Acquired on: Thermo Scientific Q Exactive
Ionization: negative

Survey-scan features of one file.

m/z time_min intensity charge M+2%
219.051 12.96 4.2e5 - -
163.025 12.96 2.5e5 - -
245.067 12.96 2.3e5 - -
344.006 12.96 2.3e5 - -
87.009 12.96 7.0e5 - -
260.058 12.97 5.2e5 - -
337.035 12.97 3.2e5 - -
72.009 12.97 3.1e5 - -
136.892 12.98 1.2e6 - -
402.029 12.98 1.0e6 - -
98.967 12.98 2.0e5 - -
415.067 12.98 1.9e5 - -
252.915 12.99 5.0e5 - -
628.057 13.00 2.5e5 1 -
195.927 13.00 2.0e5 - -
302.534 13.00 1.3e6 2 -
174.937 13.00 1.2e6 - -
97.959 13.00 7.9e5 - -
178.963 13.00 6.9e5 - -
293.019 13.00 4.7e5 - -
259.840 13.00 3.0e5 - -
160.062 13.01 1.1e6 1 -
144.078 13.01 1.0e6 1 -
216.910 13.01 1.0e6 - -
196.885 13.01 8.1e5 - -
118.942 13.01 7.6e5 - -
88.988 13.01 7.2e5 - -
241.994 13.01 4.1e5 - -
238.000 13.01 2.9e5 - -
233.992 13.01 1.9e5 - -
135.895 13.03 4.5e5 - -
535.037 13.03 3.9e5 - -
118.092 13.03 3.4e5 - -
387.036 13.03 2.8e5 - -
143.916 13.03 2.4e5 - -
141.070 13.03 2.2e5 - -
133.063 13.03 2.1e5 - -
129.019 13.07 1.1e6 - -
99.926 13.07 3.3e5 - -
294.013 13.07 3.1e5 - -
165.019 13.07 2.3e5 - -
132.900 13.07 2.1e5 - -
209.009 13.07 1.9e5 - -
289.068 13.07 1.8e5 - -
194.906 13.09 1.6e6 - -
189.041 13.09 7.8e5 1 -
200.054 13.09 6.9e5 1 -
353.078 13.09 4.6e5 - -
85.030 13.09 4.3e5 - -
118.011 13.09 3.2e5 - -
195.906 13.09 2.4e5 - -
613.141 13.12 1.5e6 1 -
157.014 13.12 3.8e5 - -
272.089 13.12 3.4e5 - -
566.123 13.12 3.1e5 - -
144.067 13.12 2.8e5 - -
299.025 13.12 2.8e5 - -
406.002 13.12 2.1e5 - -
247.094 13.12 2.1e5 - -
92.975 13.12 2.0e5 - -
321.088 13.15 1.4e6 1 -
127.051 13.15 1.2e6 1 -
432.559 13.15 6.1e5 2 -
587.030 13.15 4.6e5 1 -
145.117 13.15 3.8e5 - -
167.044 13.15 3.4e5 - -
189.052 13.15 3.3e5 - -
291.084 13.15 2.8e5 - -
571.069 13.15 2.6e5 - -
123.946 13.15 2.5e5 - -
118.009 13.15 2.4e5 - -
146.059 13.15 2.2e5 - -
125.944 13.15 1.9e5 - -
252.486 13.17 9.5e5 - -
505.979 13.17 8.4e5 - -
227.065 13.17 6.7e5 - -
329.031 13.17 5.6e5 - -
115.921 13.17 4.0e5 - -
103.040 13.17 3.0e5 - -
447.091 13.17 2.6e5 - -
106.041 13.17 2.3e5 - -
354.062 13.20 1.4e6 1 -
145.007 13.20 3.2e5 - -
208.058 13.20 2.5e5 - -
145.119 13.20 2.4e5 - -
261.073 13.20 2.0e5 - -
378.098 13.23 3.0e5 - -
156.028 13.23 2.8e5 - -
248.072 13.23 2.6e5 - -
123.858 13.23 2.4e5 - -
140.964 13.23 2.3e5 - -
343.092 13.23 2.2e5 - -
249.987 13.23 2.0e5 - -
146.966 13.26 7.2e5 - -
236.953 13.26 4.0e5 - -
126.905 13.26 3.5e5 - -
610.114 13.26 2.5e5 1 -
278.001 13.26 2.4e5 - -
115.040 13.29 7.9e5 - -
235.954 13.29 3.5e5 - -
141.071 13.29 2.1e5 - -
338.067 13.32 1.2e6 1 -
289.010 13.34 1.1e6 - -
323.029 13.34 8.7e5 1 -
333.060 13.34 7.8e5 1 -
296.052 13.34 5.6e5 - -
110.985 13.34 5.4e5 - -
186.038 13.34 3.1e5 - -
313.975 13.34 3.1e5 - -
166.975 13.34 2.7e5 - -
261.062 13.34 2.5e5 - -
300.049 13.34 2.5e5 - -
123.947 13.34 2.2e5 - -
103.957 13.34 2.0e5 - -
290.100 13.34 1.9e5 - -
171.007 13.37 1.0e6 - -
535.085 13.37 6.7e5 2 -
205.036 13.37 6.2e5 1 -
149.945 13.37 3.1e5 - -
540.054 13.40 6.5e5 1 -
147.947 13.40 6.2e5 - -
149.009 13.40 2.9e5 - -
318.096 13.43 7.2e5 - -
237.084 13.43 2.4e5 - -
275.125 13.48 8.4e5 1 -
122.025 13.48 6.5e5 - -
445.054 13.48 4.7e5 - -
234.976 13.48 3.4e5 - -
117.929 13.48 3.2e5 - -
187.109 13.48 2.7e5 - -
287.100 13.48 2.6e5 - -
275.078 13.48 1.9e5 - -
273.002 13.51 1.6e6 1 -
166.015 13.51 1.5e6 - -
639.106 13.51 1.2e6 2 -
668.565 13.51 1.1e6 1 -
158.939 13.51 1.1e6 - -
667.567 13.51 9.8e5 - -
335.025 13.51 9.6e5 2 -
689.047 13.51 7.6e5 1 51
640.104 13.51 7.5e5 2 -
633.128 13.51 2.7e5 - -
345.017 13.51 2.2e5 - -
336.025 13.51 2.1e5 - -
678.055 13.51 1.9e5 - -
742.069 13.54 1.3e6 1 8
481.001 13.54 6.8e5 1 43
586.527 13.54 6.6e5 1 -
131.046 13.54 4.2e5 - -
541.022 13.54 3.7e5 1 50
344.020 13.54 3.4e5 - -
587.029 13.54 2.2e5 - -
132.030 13.57 1.0e6 - -
174.993 13.57 9.8e5 - -
259.023 13.57 9.3e5 1 -
425.081 13.57 6.1e5 1 -
265.043 13.57 5.4e5 - -
201.026 13.57 4.2e5 - -
527.971 13.57 3.6e5 - -
132.982 13.57 3.5e5 - -
362.051 13.57 2.9e5 - -
247.971 13.57 2.9e5 - -
293.486 13.57 2.5e5 - -
587.979 13.57 2.2e5 1 -
402.011 13.57 2.1e5 - -
111.009 13.60 7.9e5 - -
252.491 13.60 4.8e5 - -
96.998 13.60 3.4e5 - -
262.033 13.60 1.8e5 - -
86.000 13.63 1.5e6 - -
482.962 13.63 9.6e5 1 -
197.895 13.63 8.0e5 - -
765.043 13.63 6.8e5 1 46
402.995 13.63 4.4e5 1 -
194.901 13.63 4.1e5 - -
709.122 13.63 3.3e5 - -
178.884 13.63 3.2e5 - -
184.986 13.63 2.7e5 - -
78.936 13.63 2.2e5 - -
209.030 13.63 2.0e5 - -
97.006 13.66 1.5e6 - -
603.966 13.66 1.1e6 1 -
78.982 13.66 5.8e5 - -
523.999 13.66 3.4e5 - -
442.017 13.66 2.6e5 - -
370.979 13.66 2.4e5 - -
481.978 13.66 2.3e5 - -
198.893 13.66 2.2e5 - -
277.033 13.69 1.5e6 1 -
195.035 13.69 5.9e5 - -
194.841 13.69 3.5e5 - -
202.012 13.69 3.3e5 - -
701.943 13.69 2.8e5 - -
88.988 13.69 2.5e5 - -
198.918 13.71 8.8e5 - -
334.880 13.71 8.0e5 - -
159.965 13.71 7.8e5 - -
212.835 13.71 6.9e5 - -
254.959 13.71 5.7e5 - -
203.869 13.71 3.8e5 - -
97.043 13.71 3.5e5 - -
78.986 13.71 2.8e5 - -
96.896 13.71 2.7e5 - -
236.903 13.71 2.7e5 - -
175.947 13.71 2.6e5 - -
140.977 13.71 2.6e5 - -
216.028 13.71 2.2e5 - -
254.913 13.74 1.2e6 - -
586.855 13.74 7.7e5 - -
512.823 13.74 7.7e5 - -
510.859 13.74 7.4e5 - -
214.833 13.74 7.1e5 - -
414.846 13.74 6.8e5 - -
178.940 13.74 6.1e5 - -
278.950 13.74 4.4e5 - -
134.943 13.74 4.0e5 - -
205.867 13.74 3.9e5 - -
610.801 13.74 3.5e5 - -
608.837 13.74 3.5e5 - -
404.054 13.74 3.2e5 - -
215.838 13.74 3.1e5 - -
392.905 13.74 2.6e5 - -
294.872 13.74 2.0e5 - -
154.942 13.74 2.0e5 - -
132.946 13.77 1.0e6 - -
74.025 13.77 9.5e5 - -
198.983 13.77 5.1e5 - -
126.905 13.77 4.3e5 - -
521.983 13.77 2.9e5 - -
96.897 13.77 2.9e5 - -
78.932 13.77 2.7e5 - -
398.886 13.77 2.4e5 - -
684.832 13.77 2.3e5 - -
195.032 13.80 8.5e5 - -
451.126 13.80 8.4e5 - -
78.981 13.80 7.2e5 - -
413.171 13.80 5.9e5 - -
194.843 13.80 3.5e5 - -
177.010 13.80 3.4e5 - -
549.103 13.80 3.1e5 - -
78.932 13.80 2.8e5 - -
88.988 13.80 2.4e5 - -
293.081 13.80 2.1e5 - -
353.150 13.82 6.0e5 - -
194.863 13.82 4.8e5 - -
78.937 13.82 4.2e5 - -
97.043 13.82 2.8e5 - -
78.986 13.82 2.3e5 - -
129.056 13.88 5.8e5 - -
216.830 13.88 2.4e5 - -
97.009 13.88 2.0e5 - -
260.976 13.97 2.0e5 - -
211.001 14.00 2.4e5 - -
140.012 14.02 1.4e6 - -
423.030 14.02 4.3e5 1 -
237.989 14.02 3.2e5 - -
118.051 14.09 6.9e5 - -
126.905 14.09 5.1e5 - -
96.998 14.11 2.5e5 - -
136.892 14.15 2.0e5 - -
112.986 14.26 6.3e5 - -
95.980 14.32 2.7e5 - -
475.990 14.35 2.7e5 - -
378.013 14.37 8.0e5 1 -
76.970 14.37 2.8e5 - -
362.039 14.37 2.4e5 - -
96.940 14.40 1.0e6 - -
106.041 14.40 4.3e5 - -
115.077 14.40 2.9e5 - -
242.201 14.40 2.4e5 - -
97.001 14.43 8.8e5 - -
98.974 14.43 6.3e5 - -
182.059 14.43 4.0e5 - -
122.985 14.43 3.7e5 - -
324.084 14.43 2.6e5 1 -
241.960 14.46 2.4e5 - -
244.059 14.49 7.2e5 1 -
147.030 14.49 5.0e5 - -
97.007 14.49 3.7e5 - -
218.036 14.49 2.6e5 - -
241.958 14.49 1.9e5 - -
425.147 14.52 2.6e5 1 -
74.025 14.54 5.6e5 - -
96.939 14.57 1.0e6 - -
96.932 14.57 2.2e5 - -
126.905 14.60 5.0e5 - -
337.002 14.60 4.5e5 1 49
242.197 14.66 1.9e5 - -
97.001 14.80 5.4e5 - -
74.025 14.82 4.5e5 - -
116.929 14.85 7.4e5 - -
112.986 14.85 7.4e5 - -
97.000 14.88 8.2e5 - -
106.041 14.99 2.9e5 - -
96.939 15.02 7.4e5 - -
96.999 15.05 4.5e5 - -
76.970 15.05 3.2e5 - -
97.006 15.06 2.1e5 - -
97.001 15.10 3.3e5 - -
96.933 15.10 2.5e5 - -
96.939 15.11 6.6e5 - -
74.025 15.13 4.2e5 - -
96.940 15.18 4.2e5 - -
97.000 15.19 6.2e5 - -
96.940 15.21 5.2e5 - -
96.933 15.23 2.3e5 - -
97.000 15.23 6.4e5 - -
97.007 15.23 2.0e5 - -
119.017 15.24 1.6e6 - -
96.939 15.24 6.4e5 - -
96.934 15.25 2.1e5 - -
97.006 15.25 2.4e5 - -
126.905 15.26 5.9e5 - -
97.000 15.27 6.3e5 - -
97.000 15.29 6.5e5 - -
96.933 15.30 2.2e5 - -
106.041 15.32 3.0e5 - -
95.980 15.33 3.5e5 - -
96.934 15.33 2.1e5 - -
97.001 15.34 4.8e5 - -
74.025 15.36 4.0e5 - -
96.939 15.37 6.3e5 - -
97.006 15.37 2.2e5 - -
97.000 15.38 5.3e5 - -
96.933 15.38 2.2e5 - -
97.000 15.40 6.2e5 - -
97.006 15.40 2.2e5 - -
132.868 15.41 4.8e5 - -
134.865 15.41 2.8e5 - -
96.940 15.44 6.1e5 - -
97.006 15.46 2.2e5 - -
74.025 15.49 3.6e5 - -
96.933 15.50 2.3e5 - -
97.000 15.51 5.5e5 - -
106.041 15.51 5.4e5 - -
83.025 15.51 2.6e5 - -
97.007 15.51 1.8e5 - -
194.906 15.53 1.1e6 - -
96.939 15.53 6.5e5 - -
106.041 15.55 2.7e5 - -
96.933 15.56 2.1e5 - -
97.000 15.57 6.5e5 - -
96.940 15.58 5.9e5 - -
97.001 15.58 5.9e5 - -
74.025 15.58 3.7e5 - -
96.932 15.60 2.1e5 - -
97.006 15.60 2.3e5 - -
134.895 15.62 5.8e5 - -
97.000 15.62 7.1e5 - -
116.929 15.63 9.0e5 - -
126.905 15.63 5.4e5 - -
96.939 15.64 7.2e5 - -
106.041 15.65 2.1e5 - -
96.933 15.66 2.8e5 - -
74.025 15.66 3.6e5 - -
96.940 15.67 7.4e5 - -
97.006 15.69 2.9e5 - -
126.905 15.71 5.6e5 - -
97.000 15.73 8.5e5 - -
97.006 15.73 3.3e5 - -
74.025 15.75 3.5e5 - -
74.025 15.76 3.5e5 - -
96.939 15.77 9.3e5 - -
96.933 15.78 3.3e5 - -
105.038 15.79 5.4e5 - -
97.007 15.80 2.9e5 - -
96.939 15.81 8.0e5 - -
197.895 15.83 4.1e5 1 -
120.038 15.84 5.3e5 - -
97.000 15.85 9.6e5 - -
96.939 15.87 9.5e5 - -
292.924 15.88 1.2e6 - -
96.933 15.88 3.4e5 - -
74.025 15.90 3.4e5 - -
97.000 15.92 9.6e5 - -
97.006 15.93 3.5e5 - -
96.940 15.94 8.6e5 - -
97.000 15.94 9.9e5 - -
96.939 15.96 9.8e5 - -
97.006 15.98 3.6e5 - -
74.025 15.99 3.2e5 - -
96.939 16.01 9.6e5 - -
74.025 16.01 3.2e5 - -
98.972 16.04 3.6e5 - -
97.001 16.05 9.2e5 - -
96.939 16.06 9.6e5 - -
96.940 16.07 9.7e5 - -
101.024 16.07 5.3e5 - -
97.000 16.08 9.8e5 - -
97.007 16.08 3.4e5 - -
106.041 16.08 2.1e5 - -
96.933 16.10 3.4e5 - -
96.940 16.10 7.6e5 - -
97.006 16.11 3.3e5 - -
98.974 16.12 5.5e5 - -
334.880 16.12 2.9e5 - -
95.980 16.13 2.5e5 - -
97.001 16.14 7.1e5 - -
97.006 16.15 3.4e5 - -
96.941 16.15 2.8e5 - -
